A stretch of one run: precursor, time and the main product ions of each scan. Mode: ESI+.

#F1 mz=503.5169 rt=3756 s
#Mass	Abundance
109.1112	4
121.1516	4
135.1730	4
137.1722	5
139.1354	3
149.1930	4
151.1473	4
165.1941	3
167.1922	15
177.1495	5
191.2358	15
205.2426	3
207.1920	4
446.5353	6
484.6563	7
485.6786	100
486.6951	4

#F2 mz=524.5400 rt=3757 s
#Mass	Abundance
273.2892	4
380.6565	5
471.7135	3
489.8047	8
494.7747	4
505.7759	14
506.7832	100
507.7168	15

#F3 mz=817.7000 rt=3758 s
#Mass	Abundance
184.2282	100
185.2179	20
186.1669	5
632.8062	9
800.0071	12

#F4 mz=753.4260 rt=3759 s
#Mass	Abundance
163.9958	5
365.4119	5
370.6959	4
390.4222	35
414.4116	11
546.5228	4
547.6758	6
569.7341	5
584.3579	4
607.9573	4
608.8946	4
611.8577	6
612.8369	12
620.9753	4
628.8235	100
629.8396	52
630.6803	4
640.7931	9
654.8235	7
655.8107	9
669.8563	4
678.9412	4
679.9084	4
692.8844	7
693.9082	12
694.8444	9
695.8419	13
696.7896	61
697.7611	62
698.8290	4
709.7400	68
710.7416	38
717.8317	4
734.9435	43
735.9215	88
736.8870	7

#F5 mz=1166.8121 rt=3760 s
#Mass	Abundance
398.4355	22
443.7075	19
445.5379	13
483.2005	30
520.8185	24
540.7771	30
551.8311	30
554.4626	17
564.7072	26
580.5370	100
588.5728	25
617.6149	14
620.8514	24
635.1219	13
643.1041	18
681.1470	26
721.9830	21
741.9442	15
903.2043	27
915.5282	28
946.0797	17
947.2123	19
968.1495	26
1022.2400	15
1033.1494	24
1049.4777	26
1055.2924	73
1075.5112	14
1091.2960	20
1092.1443	13
1096.9214	13
1107.5798	43
1131.5682	33
1132.9119	23
1139.4330	52
1149.4070	73

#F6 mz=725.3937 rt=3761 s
#Mass	Abundance
340.2209	33
350.4095	4
352.1695	11
706.5220	3
707.3513	8
708.4604	100

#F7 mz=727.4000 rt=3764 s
#Mass	Abundance
340.2759	8
341.0970	6
342.2216	19
350.3670	3
670.8580	4
708.1866	11
709.4967	28
710.6157	100

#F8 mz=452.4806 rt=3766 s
#Mass	Abundance
433.6815	32
434.6332	100
435.5870	46

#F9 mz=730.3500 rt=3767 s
#Mass	Abundance
95.0851	4
97.1011	3
109.1010	4
121.1009	3
123.1167	3
135.1166	3
184.0726	31
265.2520	4
294.3141	6
339.2883	100
340.2922	10
367.3195	19
392.2910	14
730.3456	17

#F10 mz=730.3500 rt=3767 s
#Mass	Abundance
339.4188	26
340.4196	4
364.4300	24
390.4690	14
391.4570	13
392.4552	100
612.8864	4
711.9104	19
712.7936	29

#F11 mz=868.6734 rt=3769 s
#Mass	Abundance
184.1356	100
604.8145	3
661.9609	7
683.8369	47
756.0389	3
756.9785	4
781.9247	5
808.8280	8
810.0168	5
850.1044	8
851.1620	21

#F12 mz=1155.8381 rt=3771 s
#Mass	Abundance
405.4904	45
490.5971	27
543.5134	26
551.3907	56
552.5601	34
554.6036	43
567.5889	38
568.5391	37
569.6429	41
577.5308	49
583.6033	32
594.6586	57
595.6525	69
623.7009	30
668.0522	49
676.1111	30
687.9014	25
709.0193	30
797.8328	24
890.3083	26
917.1128	28
923.8680	28
979.7678	68
998.4583	40
1044.2874	25
1054.3019	83
1074.0112	36
1095.8250	52
1096.4856	92
1098.0436	47
1100.0109	31
1106.3621	53
1110.2170	67
1124.3478	75
1137.6107	79
1138.3284	100

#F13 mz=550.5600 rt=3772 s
#Mass	Abundance
477.6590	11
494.7737	6
519.7681	74
520.7703	37
522.7504	8
531.7595	16
532.7821	100
533.7230	38

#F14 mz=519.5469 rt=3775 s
#Mass	Abundance
165.2153	5
193.2078	3
421.6612	4
445.7806	3
459.7075	4
461.7165	8
463.7031	7
473.7398	4
477.6532	6
483.7965	11
500.7762	5
501.7108	100
502.7156	9

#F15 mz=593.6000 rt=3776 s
#Mass	Abundance
239.2012	6
257.2311	6
523.5924	7
533.7427	6
534.7869	4
535.7809	6
536.6692	37
537.6487	62
547.8124	4
548.8498	4
557.8189	5
561.8182	6
562.8723	5
564.8503	7
565.8102	12
574.8543	22
575.7809	78
576.8325	100

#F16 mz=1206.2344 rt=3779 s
#Mass	Abundance
566.7648	100
640.8824	62
1044.1172	5
1188.3552	4

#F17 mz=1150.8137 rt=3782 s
#Mass	Abundance
417.4129	18
493.5473	27
522.3220	13
542.6263	24
543.6761	14
546.5529	24
547.4415	14
548.5476	43
549.5082	19
574.6843	18
584.6832	14
590.5249	20
592.6147	17
598.8300	15
602.7123	13
630.8054	14
640.9420	14
646.9541	24
647.9092	24
656.7246	19
662.9236	26
663.9442	40
665.0286	24
698.8977	17
866.8646	13
950.8937	42
989.1096	20
1002.8826	16
1037.4045	33
1038.5605	50
1039.2335	78
1091.2157	52
1105.5189	20
1118.2434	14
1119.3262	31
1133.3173	100

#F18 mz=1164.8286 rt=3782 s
#Mass	Abundance
310.6754	16
311.3571	8
514.4567	9
531.6839	6
548.7748	6
561.5842	6
570.6064	8
580.6754	7
603.7236	5
604.7927	18
640.9028	8
641.9562	9
661.0524	21
679.0081	100
771.4276	7
840.0225	8
841.0188	8
885.3796	6
886.9703	9
997.8899	14
1001.1210	10
1002.1138	7
1003.1783	49
1017.3599	10
1026.1738	6
1037.1487	6
1052.4369	8
1053.3805	30
1068.1199	10
1077.3452	16
1085.1569	7
1104.0319	8
1107.4731	9
1133.4420	11
1138.6073	6
1147.3578	33

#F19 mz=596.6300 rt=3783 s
#Mass	Abundance
95.0855	1
97.1011	1
266.2840	6
284.2945	14
294.3150	1
300.3254	2
302.3050	3
312.3257	9
324.3617	1
328.3569	3
356.3882	2
560.5720	2
577.6111	1
578.5844	36
596.6330	100

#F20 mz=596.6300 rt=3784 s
#Mass	Abundance
578.1652	5
578.8285	100

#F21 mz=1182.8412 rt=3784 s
#Mass	Abundance
440.5104	9
498.5946	10
502.5154	10
569.7223	20
570.6381	16
572.4960	10
580.8864	9
594.5574	9
621.6095	13
622.6906	31
629.8362	12
696.8347	21
710.7762	8
762.7130	14
792.9149	11
816.5443	12
832.8699	19
840.9762	16
859.0967	15
877.9617	10
880.9310	10
901.7208	9
920.0496	11
1011.1490	9
1046.3334	14
1066.9884	12
1068.4706	10
1071.2357	11
1073.3312	9
1138.1317	8
1139.1912	20
1146.5990	17
1154.4769	9
1159.5264	9
1165.3101	100
1166.3176	12

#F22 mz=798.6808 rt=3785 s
#Mass	Abundance
184.2016	41
618.8551	8
636.8998	4
657.8152	100
739.0438	7
739.8630	15
740.9449	6
742.9917	6
780.0920	6
781.0088	63
781.9470	5

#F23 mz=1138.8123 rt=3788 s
#Mass	Abundance
422.6522	43
488.5280	24
554.5863	25
557.6848	36
562.7852	45
577.4427	39
578.7347	28
580.5341	26
634.9012	25
648.9491	55
652.8391	81
776.8773	30
781.7651	36
794.6564	41
838.9867	33
849.1548	32
855.9657	43
874.9102	31
876.9814	29
962.1151	43
977.5012	25
982.4080	30
998.7570	49
1021.4377	27
1025.2783	34
1026.2516	76
1027.3162	97
1050.2865	37
1051.4897	35
1055.3967	39
1079.2924	100
1081.3328	43
1105.4839	24
1120.3804	38
1121.4714	42
1122.2167	31

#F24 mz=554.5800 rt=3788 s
#Mass	Abundance
173.1800	9
201.1815	48
219.2564	5
499.5110	25
501.7832	7
508.9223	5
518.8037	7
519.7700	32
535.7802	64
536.7762	73
537.7094	100

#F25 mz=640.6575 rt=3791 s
#Mass	Abundance
450.7387	5
464.7520	5
496.7166	10
510.7744	8
524.7646	5
538.8090	4
552.8351	4
566.7983	5
580.8444	6
594.8611	9
604.8890	6
606.9286	3
622.8753	100
623.5322	6

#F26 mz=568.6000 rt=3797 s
#Mass	Abundance
95.0854	1
239.2366	1
240.2399	2
267.2676	38
268.2710	42
269.2740	6
296.3299	7
298.3103	1
300.3252	5
301.3287	2
312.3255	2
532.5403	2
534.5599	13
549.5782	3
550.5919	2
568.6011	100

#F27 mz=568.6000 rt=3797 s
#Mass	Abundance
532.7808	100
533.6906	3
534.7822	24
549.8540	8
550.7939	22

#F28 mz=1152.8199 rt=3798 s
#Mass	Abundance
492.5043	7
501.6004	14
502.5247	21
540.7372	7
541.5525	5
542.7370	8
544.6180	8
548.5647	83
549.6100	100
550.5773	49
565.8435	6
576.5936	14
577.6356	12
591.4971	7
592.6789	6
726.9391	5
793.8845	5
802.0970	6
814.9066	10
826.9802	5
852.7130	5
870.9117	13
886.7219	5
898.9561	6
965.2262	5
991.1475	6
1040.4552	7
1041.3234	13
1093.2400	11
1106.5674	5
1107.2599	5
1117.4124	8
1121.2853	7
1125.3873	6
1135.1041	33
1136.2515	9

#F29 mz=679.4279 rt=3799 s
#Mass	Abundance
170.1539	5
184.0731	4
264.2657	3
265.2539	3
282.2773	8
300.2872	6
455.1794	13
511.2416	100
567.3040	3
623.4078	5
661.6658	6
662.7856	3

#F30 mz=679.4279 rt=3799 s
#Mass	Abundance
567.4595	29
623.5073	100
624.3610	4
660.8687	5
661.8800	5

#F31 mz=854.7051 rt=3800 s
#Mass	Abundance
124.9995	6
146.9812	3
184.0728	100
185.0762	11
670.6110	6
671.6124	36

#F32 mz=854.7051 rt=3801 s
#Mass	Abundance
184.1608	8
669.8407	4
712.9445	3
713.9086	16
741.9425	6
742.9752	8
794.9305	17
795.8887	100
796.9803	6
823.1742	4
836.0369	7
837.0369	22
837.9440	7

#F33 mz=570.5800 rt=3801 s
#Mass	Abundance
191.2014	4
532.8450	4
533.7470	100
534.7328	53
535.7311	22
536.7502	12
551.7546	29
552.7495	16

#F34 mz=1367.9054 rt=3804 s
#Mass	Abundance
574.4899	17
601.8114	19
615.7256	21
628.2745	27
681.6829	17
782.8153	17
793.8079	26
819.9579	19
820.7656	17
821.6985	22
841.3196	17
847.8042	18
848.6986	17
872.9226	21
876.8700	26
954.1246	22
1098.0630	21
1112.3651	20
1138.1918	26
1147.2312	18
1164.5623	28
1182.6273	18
1204.2324	18
1213.4084	18
1221.3966	18
1229.3687	32
1252.5088	18
1267.8478	18
1293.6151	21
1307.5010	18
1308.6298	21
1309.5449	25
1322.6932	17
1332.5283	16
1350.5209	100
1351.5620	22

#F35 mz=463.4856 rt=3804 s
#Mass	Abundance
97.0763	4
113.1138	3
125.1678	10
153.1843	4
179.2141	9
194.2475	4
223.2347	4
389.6957	3
444.7776	8
445.6732	100
446.4033	18

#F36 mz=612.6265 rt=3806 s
#Mass	Abundance
355.3647	6
357.3271	9
396.7003	3
408.6537	5
440.7087	6
454.6936	4
482.7260	4
554.7913	6
555.7374	8
556.6344	14
566.8047	3
576.8917	5
578.9014	18
593.9028	5
594.8645	100
595.6811	13

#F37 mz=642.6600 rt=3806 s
#Mass	Abundance
296.3300	2
297.3340	4
299.3174	3
300.3202	3
352.3930	3
353.3962	6
354.3995	3
355.3802	1
356.3835	2
381.4273	1
412.4137	2
413.4171	8
414.4205	5
427.4325	5
428.4361	4
437.4893	3
438.4943	4
482.4896	3
483.4955	11
484.4980	12
497.5116	4
498.5140	5
511.5263	2
512.5295	2
526.5461	1
540.5605	2
554.5756	2
568.5921	2
581.6008	2
582.6084	3
595.6191	2
596.6250	4
608.6605	3
623.6521	5
624.6555	13
642.6673	100

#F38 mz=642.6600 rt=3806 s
#Mass	Abundance
436.6605	5
437.6524	13
451.6631	5
452.6609	4
465.7043	4
482.6885	11
483.7085	35
484.6896	18
496.7189	4
497.7108	11
498.6758	7
511.7192	5
525.7195	4
553.8251	4
567.8024	4
579.8220	3
581.7960	6
582.8098	6
595.8248	10
596.8445	8
605.8455	3
606.8635	3
607.9383	6
608.8510	7
623.8628	100
624.8460	86
625.8340	4

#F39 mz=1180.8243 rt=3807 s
#Mass	Abundance
297.3613	14
535.2981	14
549.5442	26
552.6875	23
553.5734	17
566.8137	13
568.6042	18
575.7693	39
576.4352	20
578.7145	44
582.6222	23
591.1180	17
592.5012	31
594.6855	21
598.7855	13
601.6724	16
603.7567	15
695.5369	13
821.0146	20
896.2911	19
899.1924	14
995.3246	21
1007.4452	17
1023.2280	15
1042.3688	17
1053.2959	14
1067.3851	22
1068.2424	24
1069.3396	100
1093.3820	22
1121.8337	24
1123.3412	16
1147.3961	20
1149.0031	29
1162.6772	42
1163.4760	85

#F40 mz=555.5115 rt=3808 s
#Mass	Abundance
145.1335	56
203.2610	32
499.6009	38
500.5941	48
537.7427	59
538.7705	100

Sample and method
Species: Homo sapiens
Acquired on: LTQ Orbitrap Velos
Material: primary human airway epithelial cells
Time: 24 h
Treatment: icMERS-CoV infection
Method: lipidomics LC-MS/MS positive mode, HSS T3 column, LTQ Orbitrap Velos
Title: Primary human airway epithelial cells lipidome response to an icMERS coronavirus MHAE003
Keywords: omics, lipidomics, MERS-CoV, CoronaMassKB
